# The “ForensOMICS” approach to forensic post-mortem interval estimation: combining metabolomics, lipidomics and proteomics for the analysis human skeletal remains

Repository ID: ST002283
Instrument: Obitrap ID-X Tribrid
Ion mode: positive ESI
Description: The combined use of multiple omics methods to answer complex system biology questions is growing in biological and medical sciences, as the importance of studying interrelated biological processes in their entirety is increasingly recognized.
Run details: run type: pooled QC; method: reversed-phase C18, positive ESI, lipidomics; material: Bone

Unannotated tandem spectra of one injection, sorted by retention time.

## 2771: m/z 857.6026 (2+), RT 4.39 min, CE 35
[859.6226, 2]
[441.2989, 100]
[173.4610, 6]
[147.3586, 3]

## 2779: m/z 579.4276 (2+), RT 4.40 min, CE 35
[1043.9404, 10]
[306.7568, 10]
[265.1646, 9]
[221.1384, 16]
[199.1256, 8]
[186.5791, 10]
[177.1128, 20]
[173.4669, 17]
[173.4577, 100]
[159.6795, 8]
[155.3461, 8]
[150.4458, 9]
[146.8139, 8]
[141.1053, 8]
[133.0860, 73]
[128.4245, 7]
[112.6630, 6]

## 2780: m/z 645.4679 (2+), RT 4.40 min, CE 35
[939.7056, 14]
[915.9784, 17]
[850.2557, 14]
[843.9869, 15]
[784.4875, 13]
[763.1503, 12]
[691.1843, 14]
[608.8099, 13]
[558.3859, 15]
[343.4982, 12]
[325.5532, 13]
[221.1382, 15]
[196.8475, 12]
[177.1124, 43]
[173.4631, 100]
[173.4538, 33]
[133.0860, 84]
[115.3441, 11]

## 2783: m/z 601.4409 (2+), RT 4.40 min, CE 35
[1009.7427, 23]
[721.1979, 19]
[584.4777, 21]
[354.8375, 18]
[315.8543, 17]
[260.0144, 17]
[238.2313, 16]
[221.1395, 33]
[191.5900, 17]
[186.2765, 16]
[177.1127, 47]
[173.4635, 84]
[173.4544, 35]
[147.3728, 17]
[147.3642, 33]
[147.3539, 71]
[147.3441, 26]
[133.0860, 100]

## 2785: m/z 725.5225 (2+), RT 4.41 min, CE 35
[1169.8495, 12]
[1125.8317, 8]
[1081.8051, 11]
[717.5101, 13]
[386.3723, 7]
[385.3687, 10]
[342.3460, 9]
[341.3424, 18]
[283.1759, 8]
[221.6398, 8]
[221.1385, 29]
[199.6271, 10]
[199.1257, 15]
[177.1124, 42]
[173.4588, 56]
[161.1173, 9]
[134.0897, 9]
[133.0860, 100]

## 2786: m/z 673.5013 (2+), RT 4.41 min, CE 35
[1300.9279, 3]
[1123.9967, 1]
[673.5015, 100]
[506.6953, 1]
[459.2812, 2]
[426.4457, 1]
[414.7365, 1]
[391.2483, 2]
[368.6991, 1]
[335.2198, 8]
[309.1898, 1]
[256.6075, 1]
[216.6675, 1]
[184.0734, 12]
[177.1122, 2]
[173.4612, 11]
[141.2869, 1]
[133.0860, 4]

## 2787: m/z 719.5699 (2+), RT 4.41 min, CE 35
[1429.4312, 11]
[1173.3201, 12]
[1140.8958, 11]
[702.1823, 11]
[691.5765, 15]
[606.4856, 28]
[475.3913, 52]
[461.5552, 11]
[447.3956, 28]
[382.5368, 11]
[358.2711, 13]
[287.9885, 11]
[245.1864, 55]
[199.1813, 13]
[177.1117, 15]
[173.4657, 21]
[173.4566, 100]
[133.0860, 27]

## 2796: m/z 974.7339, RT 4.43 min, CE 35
[388.0892, 100]
[260.2575, 85]
[179.9538, 83]
[148.0812, 76]
[110.9002, 64]
[110.0031, 52]
[99.8700, 57]

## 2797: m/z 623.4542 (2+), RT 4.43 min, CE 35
[1053.7729, 9]
[1009.7468, 12]
[829.5207, 8]
[724.4434, 9]
[615.4435, 9]
[589.4863, 18]
[561.4526, 49]
[313.3112, 9]
[283.1766, 9]
[221.1386, 19]
[199.1255, 10]
[178.1152, 11]
[177.1124, 44]
[173.4649, 33]
[173.4554, 53]
[134.0896, 11]
[133.0860, 100]
[117.0912, 17]

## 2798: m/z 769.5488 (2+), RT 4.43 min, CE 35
[1300.9260, 10]
[1268.8622, 8]
[1213.8712, 7]
[1168.8528, 9]
[960.5928, 11]
[769.5496, 19]
[761.5298, 10]
[761.0368, 8]
[397.2452, 13]
[385.3700, 14]
[341.3429, 14]
[309.1903, 9]
[265.1646, 11]
[221.1384, 20]
[199.1253, 10]
[177.1122, 52]
[173.4606, 56]
[133.0860, 100]

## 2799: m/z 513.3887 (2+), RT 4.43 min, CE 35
[1019.5337, 8]
[635.3845, 12]
[591.3610, 9]
[547.3336, 14]
[496.3942, 8]
[384.2372, 10]
[328.2054, 25]
[327.2018, 27]
[309.1917, 8]
[283.1759, 9]
[221.1385, 28]
[199.1259, 15]
[177.1124, 45]
[173.4588, 44]
[147.3785, 8]
[147.3586, 23]
[147.3488, 10]
[133.0860, 100]

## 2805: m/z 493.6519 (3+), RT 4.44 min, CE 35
[1316.4261, 26]
[1123.4287, 21]
[448.3519, 100]
[430.3387, 34]
[288.9218, 31]
[283.1764, 26]
[255.8649, 19]
[221.1397, 17]
[182.0534, 24]
[177.1123, 42]
[173.4663, 21]
[173.4569, 99]
[147.3823, 21]
[147.3724, 21]
[147.3621, 36]
[147.3532, 32]
[147.3429, 20]
[133.0860, 73]

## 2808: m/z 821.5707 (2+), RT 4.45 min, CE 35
[1229.8623, 12]
[1196.7865, 10]
[813.5646, 10]
[613.5599, 9]
[441.2718, 10]
[353.9582, 10]
[333.4445, 7]
[312.5390, 7]
[293.2116, 10]
[244.2041, 7]
[221.1392, 11]
[185.6189, 7]
[184.0730, 11]
[184.0367, 7]
[179.5757, 8]
[177.1124, 20]
[173.4665, 20]
[173.4570, 100]

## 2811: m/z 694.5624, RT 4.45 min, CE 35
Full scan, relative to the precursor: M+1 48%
[653.8272, 50]
[468.1248, 61]
[339.2900, 56]
[293.2108, 100]
[222.9073, 52]
[211.9014, 54]
[133.0862, 53]
[89.0597, 55]
[84.0956, 53]

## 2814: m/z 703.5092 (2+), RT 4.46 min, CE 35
[703.5083, 13]
[686.5116, 14]
[580.2289, 11]
[486.3362, 11]
[382.9036, 11]
[379.9729, 12]
[353.2170, 12]
[341.3426, 15]
[309.1918, 14]
[265.1642, 12]
[232.1879, 12]
[221.1385, 26]
[199.1251, 17]
[186.4965, 11]
[177.1122, 32]
[173.4648, 53]
[173.4553, 72]
[133.0860, 100]

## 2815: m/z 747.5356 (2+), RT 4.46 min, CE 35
[1340.1921, 11]
[953.0942, 10]
[747.5458, 12]
[499.1460, 11]
[370.9121, 9]
[341.3435, 13]
[309.1923, 11]
[223.9493, 8]
[221.1390, 29]
[212.2376, 10]
[199.1259, 9]
[186.5866, 7]
[185.7169, 8]
[177.1123, 37]
[173.4629, 92]
[173.4533, 31]
[134.0894, 10]
[133.0860, 100]

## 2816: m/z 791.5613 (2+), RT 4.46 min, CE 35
[1092.6710, 15]
[892.9843, 9]
[751.2784, 9]
[586.6273, 10]
[369.1287, 8]
[341.3423, 17]
[327.2925, 11]
[231.9125, 8]
[221.1386, 26]
[209.3002, 8]
[207.0680, 7]
[178.1149, 8]
[177.1121, 33]
[173.4610, 100]
[161.5111, 7]
[149.5912, 7]
[137.9880, 7]
[133.0860, 68]

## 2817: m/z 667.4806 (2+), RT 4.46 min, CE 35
[1264.0049, 16]
[1035.2581, 18]
[555.4437, 15]
[493.3894, 22]
[294.2145, 15]
[293.2109, 19]
[199.8120, 13]
[199.1250, 20]
[177.1123, 57]
[173.4634, 71]
[173.4538, 36]
[147.3885, 17]
[147.3783, 15]
[147.3589, 39]
[147.3497, 23]
[147.3394, 12]
[147.3298, 13]
[133.0859, 100]

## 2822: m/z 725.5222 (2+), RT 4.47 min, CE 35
[1169.8523, 11]
[1125.8270, 8]
[917.5674, 8]
[916.5654, 8]
[725.5228, 19]
[385.3690, 11]
[341.3430, 11]
[309.1919, 10]
[283.1760, 8]
[265.1654, 8]
[243.1516, 10]
[229.6514, 7]
[221.1387, 38]
[199.1253, 13]
[177.1124, 48]
[173.4627, 36]
[173.4536, 10]
[133.0860, 100]

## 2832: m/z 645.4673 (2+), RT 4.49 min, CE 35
[647.4869, 100]
[335.2199, 2]
[173.4652, 3]
[173.4557, 6]
[133.0860, 2]

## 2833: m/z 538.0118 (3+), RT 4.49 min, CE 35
[1235.8772, 9]
[1165.8461, 10]
[710.8182, 8]
[569.2300, 8]
[521.4406, 8]
[492.4364, 15]
[390.3134, 7]
[346.1766, 7]
[270.8576, 7]
[251.8839, 8]
[224.2007, 10]
[221.1380, 18]
[210.9981, 8]
[208.3506, 8]
[199.1260, 12]
[177.1124, 25]
[173.4598, 100]
[144.4163, 6]

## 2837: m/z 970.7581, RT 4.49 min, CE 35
[623.4926, 100]
[456.2672, 85]
[442.6751, 77]
[293.1392, 71]
[281.2639, 66]
[267.7355, 74]
[143.9514, 54]
[129.1045, 48]
[127.0151, 45]
[107.0949, 42]
[104.1127, 42]

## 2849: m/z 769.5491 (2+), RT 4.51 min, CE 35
[1344.9525, 8]
[1168.8489, 9]
[1004.6228, 9]
[769.5478, 24]
[761.5394, 10]
[385.3692, 15]
[353.2177, 8]
[341.3427, 14]
[309.1922, 9]
[283.1759, 9]
[221.1386, 22]
[199.1256, 16]
[177.1123, 54]
[175.0968, 8]
[173.4644, 17]
[173.4550, 19]
[133.0860, 100]
[131.0704, 9]

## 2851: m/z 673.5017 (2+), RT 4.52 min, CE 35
[1300.9316, 1]
[1170.0005, 1]
[1094.9899, 1]
[673.5016, 100]
[628.8458, 1]
[585.4041, 1]
[573.4102, 1]
[495.7499, 1]
[460.2853, 1]
[430.1450, 1]
[391.2468, 3]
[376.3090, 1]
[335.2197, 4]
[282.5741, 1]
[267.2851, 1]
[184.0731, 2]
[173.4596, 9]
[133.0858, 2]

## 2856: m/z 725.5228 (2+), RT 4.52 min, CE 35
[1257.9066, 14]
[1169.8566, 14]
[1125.8323, 9]
[1093.6765, 11]
[1081.8014, 16]
[961.6039, 11]
[385.3700, 17]
[341.3424, 14]
[298.3193, 9]
[221.6407, 8]
[221.1388, 23]
[199.1255, 15]
[177.1123, 45]
[175.0965, 11]
[173.4636, 40]
[173.4541, 27]
[133.0860, 100]
[131.0703, 9]

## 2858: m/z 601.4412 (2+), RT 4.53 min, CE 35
[846.6358, 10]
[829.5236, 11]
[529.6154, 10]
[502.2407, 10]
[243.6543, 12]
[221.1387, 29]
[199.1253, 19]
[177.1124, 46]
[173.4622, 60]
[173.4530, 13]
[147.4348, 10]
[147.3704, 11]
[147.3605, 28]
[147.3512, 16]
[147.3410, 14]
[134.0894, 14]
[133.0860, 100]
[117.0909, 12]

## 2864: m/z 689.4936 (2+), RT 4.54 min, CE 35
[1094.6877, 15]
[681.9808, 14]
[613.9885, 14]
[571.9154, 14]
[554.7921, 14]
[476.6324, 16]
[314.3154, 16]
[309.1911, 17]
[288.9228, 14]
[221.1386, 22]
[177.1125, 49]
[173.4575, 78]
[147.3727, 17]
[147.3615, 18]
[147.3525, 29]
[147.3426, 20]
[134.0893, 24]
[133.0861, 100]

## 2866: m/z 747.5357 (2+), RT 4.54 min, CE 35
[1345.9526, 7]
[1257.9028, 7]
[1168.8446, 10]
[1004.6266, 7]
[960.5986, 7]
[916.5734, 9]
[739.5228, 17]
[730.5409, 9]
[385.3698, 15]
[341.3425, 18]
[327.2028, 8]
[283.1754, 10]
[221.1388, 31]
[199.1254, 7]
[177.1124, 48]
[173.4653, 15]
[173.4558, 31]
[133.0860, 100]

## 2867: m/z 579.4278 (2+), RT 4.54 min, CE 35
[679.4125, 9]
[652.4111, 12]
[635.3832, 8]
[571.4160, 8]
[458.7902, 7]
[450.2779, 7]
[357.3386, 10]
[353.2176, 7]
[313.3112, 11]
[243.1520, 12]
[221.1391, 11]
[199.1257, 18]
[177.1124, 48]
[173.4657, 26]
[173.4570, 69]
[173.4516, 16]
[133.0860, 100]
[117.0910, 9]

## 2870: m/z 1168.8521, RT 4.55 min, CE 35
[911.6456, 42]
[862.1317, 42]
[807.3878, 38]
[493.3125, 42]
[451.0996, 41]
[379.4232, 37]
[313.9594, 36]
[290.7151, 34]
[213.1924, 38]
[189.9240, 33]
[177.1122, 68]
[145.8288, 33]
[133.0862, 100]
[123.1242, 32]
[117.0906, 25]

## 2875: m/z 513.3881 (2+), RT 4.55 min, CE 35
[547.3367, 12]
[496.3930, 14]
[489.8078, 49]
[471.7976, 47]
[426.7991, 36]
[408.7892, 28]
[384.7397, 13]
[384.2367, 15]
[381.8024, 18]
[336.8034, 19]
[328.2053, 25]
[327.2019, 27]
[221.1388, 25]
[199.1255, 14]
[177.1124, 40]
[173.4599, 82]
[134.0893, 12]
[133.0860, 100]

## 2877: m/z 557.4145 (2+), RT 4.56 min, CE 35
[636.1882, 13]
[394.5558, 13]
[388.9912, 13]
[297.1833, 12]
[249.1768, 13]
[233.5189, 13]
[220.9349, 12]
[214.9900, 12]
[214.2775, 12]
[177.1123, 22]
[173.4594, 100]
[147.3763, 20]
[147.3662, 18]
[147.3559, 44]
[147.3462, 13]
[147.3367, 17]
[134.0894, 11]
[133.0860, 45]

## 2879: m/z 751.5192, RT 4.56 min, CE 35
[751.5192, 100]
[453.0716, 6]
[299.1983, 5]
[297.7685, 6]
[251.0780, 5]
[218.7943, 5]
[172.0055, 4]
[169.1411, 5]
[165.8512, 5]
[142.0586, 5]
[102.1323, 3]

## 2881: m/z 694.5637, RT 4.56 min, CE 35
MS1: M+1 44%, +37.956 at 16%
[631.4932, 82]
[609.0813, 35]
[599.0906, 35]
[531.4072, 100]
[440.1461, 27]
[380.1703, 27]
[345.3652, 26]
[339.2918, 43]
[337.2755, 28]
[332.3820, 27]
[293.2112, 51]
[171.2103, 28]
[124.9622, 35]
[89.0598, 48]
[81.0698, 40]

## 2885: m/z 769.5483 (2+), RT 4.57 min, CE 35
[1301.9286, 10]
[1168.8519, 10]
[1004.6249, 9]
[916.5705, 8]
[769.5478, 27]
[385.3689, 11]
[353.2179, 9]
[341.3426, 19]
[309.1917, 9]
[283.1760, 8]
[221.1388, 27]
[199.1256, 16]
[177.1124, 58]
[173.4646, 21]
[173.4548, 20]
[134.0894, 10]
[133.0860, 100]
[131.0705, 10]

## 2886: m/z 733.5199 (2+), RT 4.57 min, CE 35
[1424.5229, 18]
[1008.9774, 16]
[995.9881, 16]
[735.0258, 16]
[305.4491, 14]
[250.3299, 13]
[235.2420, 13]
[221.1390, 40]
[199.1252, 17]
[188.6115, 12]
[184.0734, 37]
[177.1122, 31]
[173.4640, 86]
[173.4543, 68]
[149.6213, 11]
[133.0860, 100]

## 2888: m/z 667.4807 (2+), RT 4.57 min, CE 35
[659.9705, 7]
[633.5072, 14]
[615.4989, 38]
[534.4252, 13]
[533.4208, 100]
[494.3926, 7]
[493.3900, 69]
[351.2542, 14]
[339.2902, 50]
[277.2166, 13]
[269.1753, 10]
[229.1438, 8]
[177.1122, 10]
[173.4644, 12]
[173.4550, 10]
[149.1328, 8]
[147.3567, 11]
[133.0859, 16]

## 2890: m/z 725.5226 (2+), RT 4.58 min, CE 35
[1257.9036, 9]
[1213.8821, 9]
[1125.8279, 11]
[1004.6179, 10]
[828.5189, 9]
[725.5214, 20]
[717.0098, 10]
[385.3688, 17]
[353.2181, 11]
[341.3428, 16]
[309.1923, 11]
[283.1763, 10]
[265.1650, 11]
[221.1388, 29]
[199.1259, 16]
[177.1123, 55]
[173.4607, 31]
[133.0860, 100]

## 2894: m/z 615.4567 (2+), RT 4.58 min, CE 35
[617.5981, 4]
[617.4757, 100]
[335.2200, 7]
[173.4574, 5]
[147.3558, 2]
[133.0861, 2]

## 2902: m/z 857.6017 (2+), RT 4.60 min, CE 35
[859.6317, 4]
[441.2989, 100]
[315.1574, 2]
[173.4637, 5]
[173.4542, 3]

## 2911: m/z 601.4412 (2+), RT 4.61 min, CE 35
[965.7161, 9]
[921.6865, 7]
[873.5532, 9]
[741.4677, 10]
[680.4185, 9]
[417.2625, 7]
[416.2578, 9]
[313.3103, 9]
[309.1927, 8]
[283.1758, 9]
[265.1649, 8]
[221.6402, 7]
[221.1388, 12]
[177.1124, 47]
[173.4598, 75]
[134.0896, 12]
[133.0860, 100]
[117.0911, 13]

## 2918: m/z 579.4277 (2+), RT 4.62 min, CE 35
[973.5919, 11]
[785.4907, 23]
[733.9358, 12]
[344.6459, 10]
[309.1902, 12]
[262.4243, 11]
[222.1422, 10]
[221.6412, 14]
[221.1386, 15]
[199.1253, 15]
[177.1124, 56]
[173.4607, 70]
[147.3631, 16]
[147.3525, 28]
[147.3426, 11]
[134.0891, 16]
[133.0861, 100]
[117.0910, 15]

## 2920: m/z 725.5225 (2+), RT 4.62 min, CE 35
[1332.1915, 12]
[1256.9020, 13]
[1212.8755, 25]
[1071.3164, 12]
[916.5668, 17]
[872.5403, 10]
[643.9263, 10]
[385.3693, 15]
[353.2205, 11]
[341.3426, 15]
[309.1903, 13]
[221.1388, 39]
[207.6388, 12]
[199.1258, 14]
[177.1123, 54]
[173.4649, 45]
[173.4554, 67]
[133.0861, 100]

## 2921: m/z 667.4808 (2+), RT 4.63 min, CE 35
[659.4621, 9]
[533.4231, 10]
[493.3932, 9]
[483.6039, 9]
[469.8504, 10]
[439.6017, 8]
[431.6212, 9]
[418.9132, 8]
[354.3410, 9]
[334.6384, 9]
[313.3105, 10]
[221.1388, 20]
[218.7012, 9]
[199.6196, 9]
[177.1123, 43]
[173.4580, 100]
[142.0542, 8]
[133.0861, 93]

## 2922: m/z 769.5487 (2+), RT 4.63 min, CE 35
[1445.2972, 14]
[1199.6228, 13]
[1042.4382, 13]
[903.1104, 12]
[873.4612, 15]
[357.8593, 13]
[341.3420, 16]
[309.1934, 14]
[221.1386, 23]
[207.6377, 14]
[177.1124, 46]
[173.4573, 71]
[147.3770, 12]
[147.3668, 20]
[147.3569, 40]
[147.3466, 18]
[147.3369, 15]
[133.0860, 100]

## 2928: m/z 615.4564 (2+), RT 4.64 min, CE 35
[617.5970, 2]
[617.4749, 100]
[335.2200, 7]
[173.4625, 4]
[147.3559, 2]

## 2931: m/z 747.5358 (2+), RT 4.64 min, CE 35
[829.5121, 9]
[613.1116, 10]
[605.2015, 9]
[524.8578, 9]
[513.9728, 9]
[467.3713, 9]
[350.0367, 9]
[341.3421, 13]
[265.1644, 10]
[251.6651, 10]
[243.1518, 9]
[221.1387, 9]
[199.1255, 8]
[177.1123, 26]
[173.4667, 20]
[173.4574, 100]
[134.4098, 8]
[133.0861, 50]

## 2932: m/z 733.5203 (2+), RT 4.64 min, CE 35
[1363.6000, 12]
[1131.0636, 12]
[1024.9069, 12]
[925.8334, 11]
[592.8107, 10]
[559.5269, 10]
[510.1583, 10]
[357.3385, 13]
[353.2179, 11]
[352.9299, 9]
[272.9979, 9]
[227.8396, 9]
[221.1390, 21]
[219.2369, 9]
[200.5049, 10]
[177.1123, 20]
[173.4614, 100]
[133.0860, 44]

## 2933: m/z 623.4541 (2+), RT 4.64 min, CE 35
[779.8596, 9]
[737.0097, 9]
[704.1099, 9]
[509.2147, 8]
[440.6526, 10]
[368.9491, 8]
[263.8650, 7]
[221.1386, 22]
[209.1888, 8]
[205.8214, 7]
[194.1310, 8]
[184.2158, 8]
[177.1123, 40]
[174.5083, 7]
[173.4595, 100]
[171.5972, 6]
[133.0860, 58]
[117.0911, 13]

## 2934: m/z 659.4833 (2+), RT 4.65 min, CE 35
[1099.1875, 13]
[1037.7733, 15]
[811.4963, 14]
[589.4388, 15]
[507.1520, 14]
[495.8512, 13]
[436.0524, 13]
[362.8102, 12]
[311.9667, 15]
[309.1917, 18]
[289.3740, 12]
[221.6417, 13]
[221.1389, 14]
[199.1253, 13]
[177.1123, 58]
[173.4626, 100]
[173.4535, 27]
[133.0861, 83]

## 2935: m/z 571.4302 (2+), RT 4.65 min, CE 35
[1020.5808, 13]
[977.7795, 15]
[348.5186, 11]
[341.3427, 12]
[243.1518, 11]
[221.1401, 15]
[211.4733, 11]
[197.0252, 11]
[177.1123, 42]
[173.4626, 66]
[173.4537, 22]
[149.6799, 11]
[147.3619, 28]
[147.3518, 29]
[147.3417, 12]
[147.3327, 14]
[133.0860, 100]
[133.0812, 13]

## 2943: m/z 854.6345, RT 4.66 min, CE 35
[805.2217, 89]
[509.1532, 64]
[340.7806, 54]
[182.9906, 50]
[175.0193, 52]
[149.0235, 100]
[130.1716, 51]
[120.9909, 40]
[118.0842, 43]
[103.0968, 30]
[95.0859, 32]

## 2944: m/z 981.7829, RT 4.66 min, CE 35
[877.1210, 93]
[729.6332, 97]
[629.4076, 100]
[591.3015, 94]
[333.9712, 79]
[310.9995, 99]
[263.2376, 70]
[233.1193, 82]
[227.7776, 75]
[188.9917, 73]
[165.0853, 67]
[143.1107, 61]
[134.1441, 65]
[118.1560, 56]
[111.8867, 60]
[105.1077, 50]

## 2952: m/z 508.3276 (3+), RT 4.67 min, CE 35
[828.5294, 17]
[793.9270, 16]
[621.3121, 15]
[491.4317, 84]
[393.7581, 15]
[283.1777, 14]
[265.8825, 14]
[247.0666, 14]
[239.1489, 22]
[177.1119, 35]
[173.4582, 96]
[147.3785, 21]
[147.3683, 22]
[147.3585, 44]
[147.3485, 26]
[147.3383, 17]
[147.3299, 14]
[133.0861, 100]

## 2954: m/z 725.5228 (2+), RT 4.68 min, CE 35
[1324.2883, 13]
[1257.9160, 14]
[1169.8486, 18]
[944.0358, 13]
[873.5504, 16]
[717.5110, 15]
[509.6968, 13]
[446.6688, 14]
[386.3744, 14]
[310.3018, 14]
[309.1913, 12]
[221.1388, 32]
[212.6851, 12]
[201.6212, 17]
[192.1957, 15]
[177.1124, 65]
[173.4580, 100]
[133.0860, 100]

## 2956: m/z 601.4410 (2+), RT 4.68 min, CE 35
[1174.2083, 9]
[1156.9413, 9]
[1012.0994, 10]
[701.9774, 9]
[595.0955, 9]
[562.0256, 9]
[479.9430, 9]
[390.8929, 8]
[382.4570, 8]
[302.9385, 8]
[292.2933, 8]
[238.2529, 8]
[232.1289, 9]
[177.1122, 28]
[173.4585, 100]
[134.0896, 14]
[133.0860, 78]
[117.0912, 10]

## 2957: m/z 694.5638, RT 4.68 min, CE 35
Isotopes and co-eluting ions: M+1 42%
[631.4927, 84]
[617.1160, 41]
[574.0413, 43]
[491.3745, 100]
[486.9287, 41]
[466.2135, 46]
[417.7562, 47]
[369.1649, 44]
[339.2902, 89]
[338.9454, 43]
[312.6906, 41]
[293.2121, 77]
[268.2611, 39]
[170.1105, 40]
[168.7996, 41]
[133.0860, 44]
[89.0597, 63]

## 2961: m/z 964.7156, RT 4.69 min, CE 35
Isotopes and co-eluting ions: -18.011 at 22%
[826.9042, 43]
[801.1494, 35]
[313.3094, 38]
[309.8639, 36]
[219.8864, 37]
[187.9436, 38]
[177.1124, 51]
[174.0993, 31]
[154.9753, 35]
[134.9211, 30]
[133.0861, 100]
[115.9081, 29]

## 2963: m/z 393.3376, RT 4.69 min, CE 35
[393.3397, 37]
[382.3690, 21]
[354.9951, 26]
[263.7659, 21]
[232.1577, 19]
[127.0391, 100]
[87.9872, 20]

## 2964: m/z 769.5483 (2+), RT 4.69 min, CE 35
[1298.8625, 13]
[1083.6080, 13]
[868.4150, 15]
[824.9741, 13]
[769.5473, 15]
[418.1482, 12]
[371.7730, 11]
[364.5968, 11]
[341.3427, 14]
[257.7432, 14]
[221.1386, 23]
[199.1253, 11]
[177.1122, 39]
[173.4581, 71]
[147.3765, 12]
[147.3657, 16]
[147.3559, 37]
[133.0860, 100]
